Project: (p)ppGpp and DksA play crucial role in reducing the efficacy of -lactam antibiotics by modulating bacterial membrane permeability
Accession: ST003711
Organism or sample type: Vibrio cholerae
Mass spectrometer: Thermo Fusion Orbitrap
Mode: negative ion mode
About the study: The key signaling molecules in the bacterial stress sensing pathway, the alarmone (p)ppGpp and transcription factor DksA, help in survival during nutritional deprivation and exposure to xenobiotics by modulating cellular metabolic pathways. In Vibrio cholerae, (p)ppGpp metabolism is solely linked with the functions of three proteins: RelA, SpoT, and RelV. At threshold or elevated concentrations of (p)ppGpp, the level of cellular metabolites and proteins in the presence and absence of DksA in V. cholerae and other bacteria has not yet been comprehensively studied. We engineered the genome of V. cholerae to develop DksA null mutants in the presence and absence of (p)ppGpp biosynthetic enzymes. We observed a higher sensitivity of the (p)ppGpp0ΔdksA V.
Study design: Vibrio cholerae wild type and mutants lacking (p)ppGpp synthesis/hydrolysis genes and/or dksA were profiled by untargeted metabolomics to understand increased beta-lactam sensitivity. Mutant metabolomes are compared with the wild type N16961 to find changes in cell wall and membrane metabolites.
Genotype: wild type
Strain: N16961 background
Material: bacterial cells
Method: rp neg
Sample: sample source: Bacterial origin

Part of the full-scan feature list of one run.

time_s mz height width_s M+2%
3 205.9233 2.4e4 10 -
3 105.9357 2.1e4 10 -
5 362.8755 3.0e4 33 -
5 155.8969 2.1e4 13 -
7 488.8078 5.4e3 18 -
7 260.9202 4.5e3 21 -
7 223.9002 4.3e3 27 -
7 90.7736 4.1e3 9 -
7 264.8820 3.7e3 16 -
8 407.8262 4.8e3 21 -
10 540.8213 1.4e4 24 -
10 168.8755 4.6e3 18 -
10 464.8020 4.1e3 11 -
10 196.9434 3.6e3 16 -
12 191.8550 2.3e4 27 -
12 608.8087 6.0e3 16 -
12 608.7359 3.9e3 11 -
12 271.9243 3.4e3 19 -
12 426.0223 3.4e3 16 -
14 557.8117 5.6e3 23 -
14 377.0055 3.3e3 19 -
14 244.9856 3.3e3 16 -
16 398.7945 5.3e3 18 -
16 300.9193 4.7e3 28 -
16 73.0293 3.9e3 19 -
16 485.8427 3.4e3 11 -
17 91.2349 5.7e3 21 -
17 168.9489 4.9e3 11 -
17 542.8218 4.5e3 19 -
17 190.8585 4.4e3 16 -
17 147.0297 4.2e3 25 -
17 523.7743 3.6e3 16 -
17 193.9267 3.5e3 25 -
17 326.9090 3.5e3 14 -
17 141.0555 3.0e3 9 -
19 150.9343 6.8e3 19 -
19 223.9629 6.1e3 19 -
19 620.7647 4.7e3 16 -
19 530.7919 4.2e3 18 -
19 124.0402 3.5e3 25 -
21 90.9933 1.7e4 32 -
21 91.0145 1.4e4 23 -
21 152.9253 5.9e3 18 -
21 263.9556 3.3e3 12 -
21 126.8901 2.7e3 12 -
21 351.8673 2.6e3 12 -
23 105.0192 2.1e4 28 -
23 443.8311 7.4e3 27 -
23 161.8850 5.9e3 16 -
23 158.8466 4.1e3 25 -
23 114.0195 3.8e3 25 -
23 159.9468 3.7e3 18 -
23 163.8820 3.5e3 12 -
23 208.9323 3.2e3 16 -
23 617.2246 3.2e3 25 -
23 185.9473 2.8e3 7 -
23 170.8727 2.8e3 16 -
23 199.8896 2.5e3 9 -
24 182.9193 9.5e3 18 -
24 474.8343 9.2e3 23 -
24 194.9886 3.7e3 25 -
24 88.0120 3.6e3 18 -
24 246.9654 3.1e3 9 -
26 136.8630 3.6e4 19 -
26 226.9093 2.2e4 14 -
26 209.9191 2.0e4 19 -
26 245.8949 1.5e4 12 -
26 348.8594 1.4e4 14 -
26 148.9389 1.3e4 12 -
26 228.9047 9.3e3 11 -
26 216.8803 8.5e3 11 -
26 165.9291 6.5e3 11 -
26 303.8962 5.3e3 23 -
26 323.8727 4.9e3 14 -
26 678.0959 3.8e3 19 -
26 304.8695 3.7e3 23 -
26 138.8903 3.4e3 14 -
28 260.9165 2.2e4 23 -
28 309.8565 1.9e4 12 -
28 335.8913 1.4e4 11 -
28 224.9214 1.2e4 12 -
28 221.9469 1.1e4 14 -
28 136.8617 1.0e4 18 -
28 353.8962 9.8e3 12 -
28 307.8906 8.5e3 12 -
28 311.8520 7.5e3 16 -
28 196.9218 7.0e3 21 -
28 257.8567 6.7e3 14 -
28 375.8781 6.5e3 12 -
28 195.8109 5.2e3 7 -
28 256.8933 5.2e3 12 -
28 171.1026 5.0e3 23 -
28 377.8440 5.0e3 16 -
28 162.8933 4.9e3 25 -
28 193.9322 4.5e3 18 -
28 149.9367 4.0e3 18 -
28 302.8991 3.9e3 7 -
28 177.9130 3.6e3 21 -
28 218.8537 3.2e3 7 -
28 156.8946 2.3e3 9 -
30 229.8743 2.9e4 11 -
30 252.9164 2.6e4 12 -
30 219.8454 2.3e4 11 -
30 265.8510 2.3e4 11 -
30 257.9138 2.3e4 12 -
30 267.8481 1.8e4 7 -
30 221.8425 1.5e4 7 -
30 163.9413 1.4e4 12 -
30 205.9359 1.3e4 11 -
30 261.8512 1.1e4 11 -
30 197.8079 7.2e3 9 -
30 277.8769 6.5e3 14 -
30 163.9134 5.2e3 27 -
30 121.9438 4.7e3 27 -
31 306.9392 3.4e4 5 -
31 197.9024 2.8e4 9 -
31 114.9339 2.7e4 11 -
31 275.8798 2.6e4 9 -
31 227.8944 2.1e4 9 -
31 135.9019 1.9e4 9 -
31 322.8869 1.7e4 5 -
31 125.8730 1.3e4 9 -
31 170.8332 1.3e4 5 -
31 405.8644 1.1e4 9 -
31 292.8963 9.5e3 7 -
31 127.8700 9.2e3 9 -
31 231.8714 8.7e3 7 -
31 277.9040 8.6e3 5 -
31 219.8626 6.3e3 7 -
33 365.8845 2.5e4 9 -
33 330.8994 1.0e4 18 -
39 189.0881 1.7e4 14 -
42 261.8054 3.3e4 5 -
42 223.8316 2.9e4 9 -
42 98.9737 2.7e4 9 -
42 211.0014 2.4e4 7 -
42 110.9851 2.3e4 7 -
42 167.8367 1.5e4 18 -
44 118.0508 2.6e4 7 -
44 162.8423 2.3e4 9 -
44 179.8418 1.3e4 14 -
46 225.0617 3.3e4 7 -
46 205.0830 2.6e4 9 -
46 196.8949 2.5e4 9 -
46 257.0070 2.3e4 19 -
46 222.8423 1.1e4 9 -
46 154.8984 7.2e3 14 -
47 258.0386 2.4e4 9 -
47 343.9949 1.9e4 5 -
47 207.0510 1.3e4 11 -
47 237.8977 6.4e3 23 -
49 119.0348 3.4e4 14 -
49 574.0594 3.2e4 7 -
49 873.2733 3.0e4 7 -
49 217.8656 2.8e4 12 -
49 334.1257 2.7e4 7 -
49 142.0508 2.5e4 7 -
49 227.8944 2.3e4 83 -
49 386.0162 2.3e4 9 -
49 135.9018 2.3e4 14 -
49 125.8730 2.2e4 12 -
49 243.0277 2.1e4 9 -
49 224.8269 1.9e4 14 -
49 402.9951 1.7e4 25 -
49 166.9750 1.6e4 9 -
49 241.8922 1.6e4 67 -
49 203.8444 1.5e4 12 -
49 127.8701 1.4e4 14 -
49 170.8708 1.3e4 12 -
49 385.0405 1.3e4 7 -
49 421.9700 1.1e4 7 -
49 576.0751 1.1e4 7 -
49 211.8309 1.0e4 7 -
49 368.9995 9.7e3 28 -
49 420.0898 9.1e3 27 -
49 556.0490 8.7e3 12 -
49 231.8634 8.5e3 12 -
49 271.0227 7.0e3 7 -
49 351.9975 5.9e3 12 -
49 126.8809 5.6e3 11 -
49 148.9496 5.3e3 11 -
51 588.0753 3.1e4 11 -
51 390.0322 2.9e4 9 -
51 219.8454 2.8e4 12 -
51 246.1177 2.7e4 7 -
51 199.0013 2.6e4 11 -
51 222.8299 2.3e4 14 -
51 524.9394 2.2e4 19 -
51 590.0797 1.8e4 9 -
51 610.9761 1.7e4 16 -
51 658.9860 1.4e4 11 -
51 130.9440 1.4e4 7 -
51 175.0360 1.3e4 11 -
51 253.8269 1.2e4 12 -
51 177.8447 1.2e4 14 -
51 258.8192 1.1e4 11 -
51 103.0035 9.9e3 16 -
51 165.8439 9.9e3 12 -
51 620.0538 9.5e3 37 -
51 311.0863 9.1e3 14 -
